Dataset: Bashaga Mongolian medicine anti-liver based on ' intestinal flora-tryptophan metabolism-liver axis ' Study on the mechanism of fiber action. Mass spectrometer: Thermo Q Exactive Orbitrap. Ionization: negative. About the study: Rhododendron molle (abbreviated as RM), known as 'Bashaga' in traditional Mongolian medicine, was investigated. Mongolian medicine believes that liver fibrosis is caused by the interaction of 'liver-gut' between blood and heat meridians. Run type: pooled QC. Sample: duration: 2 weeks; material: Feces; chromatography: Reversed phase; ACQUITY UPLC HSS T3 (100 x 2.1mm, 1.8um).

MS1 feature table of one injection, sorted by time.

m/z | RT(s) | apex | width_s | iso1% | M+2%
127.869 | 78 | 3.0e5 | 10 | - | -
333.059 | 78 | 3.0e5 | 10 | - | -
154.017 | 78 | 3.0e5 | 8 | - | -
302.136 | 78 | 2.9e5 | 12 | - | -
157.862 | 78 | 2.8e5 | 8 | - | -
132.899 | 78 | 2.7e5 | 10 | - | -
319.115 | 78 | 2.7e5 | 10 | - | -
157.061 | 78 | 2.5e5 | 8 | - | -
202.083 | 78 | 2.3e5 | 8 | - | -
381.108 | 78 | 2.3e5 | 12 | - | -
277.051 | 78 | 2.3e5 | 8 | - | -
242.052 | 78 | 2.2e5 | 12 | - | -
168.027 | 78 | 2.2e5 | 8 | - | -
321.131 | 78 | 2.1e5 | 12 | - | -
137.891 | 78 | 2.1e5 | 10 | - | -
390.152 | 78 | 1.8e5 | 10 | - | -
259.022 | 78 | 1.7e5 | 8 | - | -
355.118 | 78 | 1.6e5 | 6 | - | -
159.859 | 78 | 1.5e5 | 8 | - | -
167.996 | 78 | 1.5e5 | 8 | - | -
239.938 | 78 | 1.4e5 | 6 | - | -
280.104 | 78 | 1.4e5 | 16 | - | -
241.793 | 78 | 1.2e5 | 8 | - | -
133.013 | 78 | 1.2e5 | 8 | - | -
260.125 | 78 | 1.2e5 | 8 | - | -
321.087 | 78 | 1.1e5 | 6 | - | -
258.039 | 78 | 8.6e4 | 8 | - | -
315.980 | 78 | 7.5e4 | 12 | - | -
306.999 | 80 | 4.5e5 | 12 | - | -
231.018 | 80 | 4.5e5 | 10 | - | -
248.971 | 80 | 4.3e5 | 10 | - | -
182.012 | 80 | 3.2e5 | 12 | - | -
253.056 | 80 | 2.8e5 | 12 | - | -
272.054 | 80 | 2.4e5 | 10 | - | -
270.959 | 80 | 2.3e5 | 12 | - | -
232.094 | 80 | 2.3e5 | 12 | - | -
240.018 | 80 | 2.3e5 | 12 | - | -
313.950 | 80 | 2.2e5 | 8 | - | -
261.073 | 80 | 2.1e5 | 8 | - | -
181.071 | 80 | 1.9e5 | 14 | - | -
286.061 | 80 | 1.5e5 | 12 | - | -
162.076 | 80 | 1.3e5 | 10 | - | -
200.056 | 80 | 1.2e5 | 14 | - | -
236.077 | 80 | 1.2e5 | 19 | - | -
453.016 | 80 | 1.2e5 | 10 | - | -
210.044 | 80 | 1.2e5 | 19 | - | -
213.016 | 80 | 1.1e5 | 10 | - | -
288.953 | 80 | 1.0e5 | 8 | - | -
250.093 | 80 | 9.8e4 | 14 | - | -
222.991 | 82 | 5.1e5 | 14 | - | -
180.033 | 82 | 3.6e5 | 8 | - | -
152.995 | 82 | 3.4e5 | 8 | - | -
408.000 | 82 | 2.4e5 | 8 | - | -
168.980 | 82 | 2.3e5 | 10 | - | -
210.007 | 82 | 2.3e5 | 12 | - | -
199.027 | 82 | 2.3e5 | 8 | - | -
364.011 | 82 | 2.3e5 | 8 | - | -
231.098 | 82 | 2.0e5 | 8 | - | -
321.963 | 82 | 1.9e5 | 10 | - | -
141.867 | 82 | 1.7e5 | 10 | - | -
244.166 | 82 | 1.6e5 | 8 | - | -
116.034 | 82 | 1.5e5 | 8 | - | -
242.034 | 82 | 1.4e5 | 8 | - | -
206.996 | 82 | 1.1e5 | 23 | - | -
234.098 | 82 | 3.8e4 | 16 | - | -
180.980 | 84 | 5.2e5 | 8 | - | -
153.868 | 84 | 5.1e5 | 12 | - | -
138.970 | 84 | 4.4e5 | 8 | - | -
382.921 | 84 | 4.3e5 | 6 | - | -
157.013 | 84 | 4.2e5 | 12 | - | -
380.924 | 84 | 4.1e5 | 6 | - | -
155.865 | 84 | 3.4e5 | 16 | - | -
187.019 | 84 | 3.2e5 | 8 | - | -
344.947 | 84 | 3.0e5 | 6 | - | -
201.920 | 84 | 2.9e5 | 10 | - | -
134.864 | 84 | 2.8e5 | 16 | - | -
281.924 | 84 | 2.8e5 | 8 | - | -
178.071 | 84 | 2.7e5 | 10 | - | -
233.078 | 84 | 2.6e5 | 14 | - | -
224.826 | 84 | 2.6e5 | 8 | - | -
222.830 | 84 | 2.5e5 | 10 | - | -
246.109 | 84 | 2.3e5 | 8 | - | -
317.900 | 84 | 2.2e5 | 8 | - | -
187.860 | 84 | 2.0e5 | 6 | - | -
229.002 | 84 | 1.9e5 | 10 | - | -
171.946 | 84 | 1.9e5 | 12 | - | -
286.954 | 84 | 1.9e5 | 8 | - | -
118.926 | 84 | 1.9e5 | 78 | - | -
285.029 | 84 | 1.8e5 | 12 | - | -
333.932 | 84 | 1.7e5 | 6 | - | -
183.878 | 84 | 1.6e5 | 8 | - | -
221.077 | 84 | 1.6e5 | 8 | - | -
143.864 | 84 | 1.5e5 | 10 | - | -
277.973 | 84 | 1.5e5 | 12 | - | -
103.039 | 84 | 1.5e5 | 10 | - | -
240.054 | 84 | 8.8e4 | 14 | - | -
426.125 | 84 | 8.6e4 | 10 | - | -
239.023 | 84 | 8.2e4 | 15 | - | -
209.023 | 84 | 7.6e4 | 8 | - | -
264.073 | 86 | 4.4e5 | 8 | - | -
457.120 | 86 | 3.8e5 | 10 | - | -
114.933 | 86 | 3.5e5 | 76 | - | -
160.061 | 86 | 3.5e5 | 12 | - | -
132.867 | 86 | 3.4e5 | 10 | - | -
169.017 | 86 | 3.4e5 | 12 | - | -
429.997 | 86 | 3.4e5 | 10 | - | -
290.088 | 86 | 2.9e5 | 6 | - | -
222.007 | 86 | 2.9e5 | 6 | - | -
455.103 | 86 | 2.8e5 | 10 | - | -
237.018 | 86 | 2.8e5 | 14 | - | -
544.073 | 86 | 2.7e5 | 8 | - | -
210.991 | 86 | 2.6e5 | 14 | - | -
255.018 | 86 | 2.5e5 | 8 | - | -
247.962 | 86 | 2.5e5 | 12 | - | -
167.001 | 86 | 2.3e5 | 8 | - | -
721.201 | 86 | 2.2e5 | 8 | - | -
219.098 | 86 | 2.2e5 | 6 | - | -
140.985 | 86 | 2.1e5 | 6 | - | -
136.862 | 86 | 2.0e5 | 10 | - | -
224.023 | 86 | 1.9e5 | 15 | - | -
346.945 | 86 | 1.8e5 | 12 | - | -
152.001 | 86 | 1.8e5 | 10 | - | -
115.039 | 86 | 1.7e5 | 13 | - | -
427.018 | 86 | 1.7e5 | 10 | - | -
408.023 | 86 | 1.7e5 | 6 | - | -
355.089 | 86 | 1.7e5 | 21 | - | -
454.005 | 86 | 1.4e5 | 17 | - | -
482.037 | 86 | 1.4e5 | 10 | - | -
407.097 | 86 | 1.4e5 | 8 | - | -
260.089 | 86 | 1.4e5 | 15 | - | -
323.146 | 86 | 1.3e5 | 12 | - | -
409.096 | 86 | 1.2e5 | 8 | - | -
323.979 | 86 | 1.1e5 | 10 | - | -
400.147 | 86 | 1.1e5 | 12 | - | -
343.124 | 86 | 6.6e4 | 12 | - | -
440.026 | 88 | 4.4e5 | 17 | - | -
267.072 | 88 | 4.1e5 | 10 | - | -
418.112 | 88 | 3.9e5 | 10 | - | -
323.099 | 88 | 3.8e5 | 15 | - | -
152.985 | 88 | 3.8e5 | 14 | - | -
462.092 | 88 | 2.8e5 | 12 | - | -
706.125 | 88 | 2.8e5 | 8 | - | -
265.057 | 88 | 2.6e5 | 10 | - | -
142.050 | 88 | 2.6e5 | 13 | - | -
251.077 | 88 | 2.4e5 | 15 | - | -
615.110 | 88 | 2.3e5 | 6 | - | -
415.109 | 88 | 2.3e5 | 10 | - | -
284.045 | 88 | 2.1e5 | 15 | - | -
125.023 | 88 | 2.0e5 | 15 | - | -
159.076 | 88 | 1.9e5 | 10 | - | -
382.136 | 88 | 1.7e5 | 11 | - | -
325.078 | 88 | 1.5e5 | 15 | - | -
211.028 | 88 | 1.5e5 | 17 | - | -
100.039 | 88 | 1.3e5 | 11 | - | -
254.034 | 88 | 1.3e5 | 19 | - | -
233.066 | 88 | 1.2e5 | 15 | - | -
433.120 | 88 | 1.1e5 | 11 | - | -
257.034 | 88 | 1.1e5 | 12 | - | -
297.083 | 88 | 1.1e5 | 8 | - | -
238.987 | 88 | 1.1e5 | 12 | - | -
320.008 | 88 | 9.8e4 | 15 | - | -
112.984 | 88 | 9.5e4 | 15 | - | -
190.071 | 88 | 8.9e4 | 8 | - | -
305.136 | 88 | 8.9e4 | 17 | - | -
248.077 | 88 | 8.7e4 | 17 | - | -
345.050 | 88 | 8.6e4 | 10 | - | -
557.079 | 88 | 8.5e4 | 17 | - | -
579.178 | 90 | 5.0e5 | 11 | - | -
327.093 | 90 | 5.0e5 | 15 | - | -
383.120 | 90 | 4.9e5 | 13 | - | -
489.147 | 90 | 4.9e5 | 9 | 18 | -
252.018 | 90 | 4.5e5 | 17 | - | -
307.072 | 90 | 4.4e5 | 11 | - | -
443.141 | 90 | 4.0e5 | 11 | - | -
237.061 | 90 | 3.9e5 | 19 | - | -
485.152 | 90 | 3.4e5 | 11 | 44 | -
473.151 | 90 | 3.4e5 | 11 | - | -
274.105 | 90 | 3.3e5 | 11 | - | -
471.136 | 90 | 3.1e5 | 11 | - | -
282.029 | 90 | 3.1e5 | 13 | - | -
301.104 | 90 | 3.0e5 | 17 | - | -
486.033 | 90 | 2.6e5 | 13 | - | -
220.039 | 90 | 2.6e5 | 9 | - | -
701.191 | 90 | 2.3e5 | 17 | - | -
827.267 | 90 | 2.2e5 | 15 | - | -
285.022 | 90 | 2.1e5 | 11 | - | -
712.224 | 90 | 2.0e5 | 9 | - | -
483.100 | 90 | 1.9e5 | 11 | - | -
262.057 | 90 | 1.9e5 | 11 | - | -
299.098 | 90 | 1.9e5 | 11 | - | -
505.167 | 90 | 1.6e5 | 11 | - | -
223.082 | 90 | 1.6e5 | 9 | - | -
129.018 | 90 | 1.4e5 | 23 | - | -
515.210 | 90 | 1.3e5 | 8 | - | -
565.048 | 90 | 1.3e5 | 15 | - | -
741.231 | 90 | 1.2e5 | 9 | - | -
283.104 | 90 | 1.2e5 | 9 | - | -
155.045 | 90 | 1.2e5 | 9 | - | -
362.990 | 90 | 1.1e5 | 13 | - | -
309.083 | 90 | 1.0e5 | 8 | - | -
